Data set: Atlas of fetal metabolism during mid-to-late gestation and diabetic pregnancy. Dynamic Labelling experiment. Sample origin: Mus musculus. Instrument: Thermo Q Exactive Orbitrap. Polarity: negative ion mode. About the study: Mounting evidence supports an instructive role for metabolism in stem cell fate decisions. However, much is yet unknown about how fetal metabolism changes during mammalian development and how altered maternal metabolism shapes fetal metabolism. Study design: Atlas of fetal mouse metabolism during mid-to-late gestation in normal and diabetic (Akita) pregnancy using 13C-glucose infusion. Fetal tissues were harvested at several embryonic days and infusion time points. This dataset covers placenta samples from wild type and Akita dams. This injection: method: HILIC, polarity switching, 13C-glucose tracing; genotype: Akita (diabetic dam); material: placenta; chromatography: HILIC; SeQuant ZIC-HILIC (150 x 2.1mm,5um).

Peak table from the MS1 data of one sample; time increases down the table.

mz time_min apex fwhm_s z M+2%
348.8864 23.27 1.5e4 21 - -
279.9280 23.27 1.5e4 243 - -
719.2602 23.27 1.2e4 58 - -
224.0818 23.33 2.2e4 41 - -
342.9112 23.33 1.4e4 260 - -
126.0546 23.33 1.3e4 41 - -
860.0424 23.33 1.2e4 38 - -
895.3644 23.33 1.2e4 21 - -
231.0050 23.33 1.2e4 24 - -
166.0165 23.33 1.0e4 35 - -
844.7184 23.39 3.1e4 62 - -
120.9949 23.39 2.9e4 79 - -
877.7045 23.39 2.8e4 253 - -
122.9709 23.39 2.7e4 44 - -
950.6823 23.39 2.0e4 62 - -
334.8741 23.39 1.4e4 38 - -
796.2363 23.39 1.2e4 31 - -
135.0800 23.39 1.2e4 24 - -
161.0453 23.44 1.8e4 24 - -
166.0602 23.56 2.2e4 31 - -
134.0709 23.56 1.2e4 86 - -
710.2688 23.56 1.2e4 31 - -
197.0809 23.56 1.1e4 86 - -
150.0005 23.56 1.1e4 69 - -
580.3097 23.68 1.2e4 41 - -
216.0878 23.68 1.2e4 21 - -
340.2020 23.68 1.2e4 103 - -
103.0386 23.68 1.2e4 79 - -
743.2544 23.68 9.8e3 17 - -
139.0386 23.68 8.4e3 24 - -
405.0288 23.73 1.4e4 55 - -
183.1377 23.73 1.1e4 34 - -
180.0323 23.79 3.2e4 104 - -
116.9194 23.79 1.5e4 158 - -
547.8261 23.79 1.5e4 243 - -
248.9723 23.79 1.2e4 48 - -
403.0286 23.85 2.4e4 48 - -
122.9709 23.97 1.4e4 65 - -
330.1700 24.02 1.4e4 240 - -
109.0280 24.02 1.1e4 48 - -
241.1435 24.02 1.0e4 65 - -
241.0709 24.08 1.2e4 72 - -
142.9225 24.08 1.1e4 86 - -
658.7630 24.08 1.1e4 27 - -
285.2698 24.14 1.0e4 34 - -
633.7919 24.14 8.8e3 55 - -
257.2385 24.19 1.1e4 123 - -
132.9279 24.19 9.0e3 52 - -
96.0553 24.25 1.9e4 48 - -
108.0197 24.25 1.7e4 62 - -
162.0771 24.25 1.4e4 38 - -
183.0660 24.25 1.2e4 55 - -
161.0818 24.25 1.2e4 17 - -
215.0915 24.31 1.2e4 206 - -
522.8039 24.31 9.5e3 31 - -
215.1641 24.31 8.9e3 31 - -
151.0750 24.36 9.5e3 20 - -
108.0202 24.42 1.5e4 45 - -
130.9911 24.42 1.1e4 52 - -
223.1077 24.42 1.1e4 113 - -
417.8602 24.42 1.0e4 41 - -
224.0920 24.42 1.0e4 62 - -
743.2543 24.48 1.0e4 24 - -
196.0967 24.53 8.7e3 38 - -
314.9176 24.53 7.9e3 17 - -
145.0505 24.65 4.9e4 48 - -
193.0493 24.65 1.3e4 106 - -
155.0337 24.65 1.0e4 79 - -
115.0498 24.65 9.4e3 42 - -
327.1792 24.65 9.4e3 48 - -
188.0923 24.65 9.1e3 45 - -
166.0604 24.71 1.8e4 89 - -
161.0453 24.71 1.2e4 24 - -
119.0600 24.71 1.1e4 31 - -
298.1553 24.71 1.1e4 107 - -
359.8696 24.77 1.3e4 24 - -
341.1778 24.77 1.0e4 123 - -
668.7626 24.77 1.0e4 42 - -
88.0389 24.77 9.6e3 62 - -
162.9658 24.82 1.4e4 24 - -
614.7987 24.88 1.2e4 131 - -
181.0857 24.88 1.1e4 127 - -
484.8482 24.88 9.9e3 51 - -
183.1378 24.88 9.3e3 38 - -
281.1498 24.94 1.1e4 83 - -
763.2510 24.94 1.1e4 86 - -
163.0387 24.94 9.9e3 38 - -
285.2700 24.94 9.2e3 38 - -
207.1378 25.00 1.1e4 127 - -
381.0256 25.00 9.0e3 59 - -
633.2921 25.06 1.9e4 247 - -
124.0390 25.06 8.8e3 21 - -
772.2417 25.11 1.1e4 116 2 -
210.1124 25.11 1.0e4 17 - -
375.8679 25.11 9.7e3 31 - -
241.0710 25.11 9.5e3 45 - -
140.9710 25.17 9.5e3 151 - -
168.0805 25.23 9.0e3 38 - -
132.9279 25.23 8.7e3 21 - -
767.7523 25.28 1.9e4 246 - -
96.0553 25.28 1.1e4 20 - -
123.0185 25.28 8.3e3 17 - -
580.3099 25.34 1.4e4 38 - -
166.0473 25.34 1.2e4 14 - -
983.6682 25.34 1.0e4 24 - -
348.8868 25.40 1.6e4 202 - -
162.9656 25.40 1.4e4 24 - -
248.9723 25.40 1.2e4 79 - -
224.0919 25.40 1.1e4 99 - -
668.7623 25.40 9.6e3 31 - -
145.0504 25.45 3.4e4 34 - -
269.9453 25.45 2.0e4 246 - -
838.0527 25.45 1.3e4 92 - -
198.0770 25.45 1.3e4 132 - -
108.0200 25.45 1.3e4 51 - -
103.0386 25.45 1.1e4 48 - -
792.7378 25.45 1.1e4 58 - -
690.2724 25.45 1.0e4 52 - -
468.8535 25.45 9.5e3 119 - -
234.1570 25.45 8.1e3 45 - -
873.3746 25.51 1.0e4 38 - -
270.9785 25.51 1.0e4 105 - -
710.2689 25.57 1.8e4 205 - -
145.0856 25.57 1.2e4 55 - -
155.0893 25.57 1.1e4 150 - -
653.7901 25.57 9.6e3 41 - -
932.6908 25.57 8.7e3 31 - -
188.9291 25.63 1.3e4 24 - -
852.7074 25.63 1.2e4 24 - -
130.0940 25.63 9.3e3 75 - -
298.1552 25.69 9.9e3 61 - -
139.0498 25.69 9.6e3 48 - -
408.8826 25.74 1.3e4 205 - -
375.8678 25.74 1.1e4 31 - -
151.0750 25.74 8.7e3 24 - -
754.0793 25.80 1.0e4 55 - -
187.1327 25.80 8.7e3 20 - -
802.7363 25.86 1.5e4 225 - -
860.0432 25.86 1.5e4 92 - -
108.0202 25.86 1.3e4 54 - -
719.2599 25.86 1.3e4 181 - -
816.2330 25.86 1.1e4 72 - -
111.0073 25.86 1.0e4 93 - -
241.1436 25.86 9.2e3 51 - -
130.9912 25.91 1.1e4 21 - -
620.7811 25.91 1.1e4 55 - -
145.0505 25.97 2.9e4 24 - -
142.9225 25.97 1.0e4 41 - -
404.8705 26.03 1.2e4 58 - -
400.8938 26.03 9.7e3 78 - -
94.9824 26.03 9.7e3 24 - -
166.0602 26.08 1.7e4 28 - -
580.3100 26.08 1.3e4 108 - -
743.2546 26.08 1.3e4 160 - -
207.1379 26.08 9.1e3 44 - -
686.2742 26.14 1.7e4 229 - -
739.2564 26.14 1.2e4 112 - -
103.0386 26.20 9.6e3 31 - -
115.0498 26.20 8.4e3 27 - -
668.7625 26.20 8.2e3 14 - -
693.7597 26.25 9.8e3 34 - -
88.0390 26.25 8.8e3 44 - -
613.2958 26.31 2.1e4 167 - -
162.9517 26.31 1.9e4 102 - -
796.2367 26.31 1.2e4 132 - -
142.9225 26.37 1.1e4 20 - -
94.9762 26.37 9.8e3 37 - -
122.9708 26.42 1.3e4 41 - -
614.7988 26.42 1.1e4 54 - -
305.9186 26.42 9.3e3 37 - -
381.0254 26.42 7.3e3 30 - -
641.7752 26.54 8.8e3 30 - -
313.1637 26.54 7.5e3 24 - -
145.0497 26.59 2.4e4 68 - -
135.0549 26.59 1.1e4 37 - -
172.0611 26.59 9.5e3 27 - -
197.0809 26.59 9.2e3 40 - -
351.8885 26.65 1.0e4 81 - -
145.0501 26.70 3.7e4 30 - -
119.0237 26.70 1.4e4 85 - -
149.0454 26.70 1.4e4 57 - -
108.0553 26.70 1.3e4 47 - -
133.0393 26.76 1.2e4 68 - -
122.9709 26.76 1.1e4 47 - -
693.7597 26.76 9.6e3 27 - -
184.1079 26.76 8.8e3 47 - -
735.8660 26.76 8.1e3 61 - -
201.1120 26.87 7.5e3 24 - -
236.1237 26.92 7.5e3 27 - -
792.7381 26.98 9.4e3 34 - -
194.0809 27.10 1.1e4 54 - -
120.0440 27.10 7.8e3 30 - -
151.0750 27.15 1.0e4 27 - -
187.1327 27.15 8.3e3 34 - -
108.0202 27.27 1.1e4 54 - -
801.8379 27.32 9.3e3 24 - -
614.7985 27.38 8.1e3 27 - -
115.0499 27.38 7.7e3 20 - -
460.8220 27.54 1.1e4 37 - -
747.7379 27.54 1.1e4 44 - -
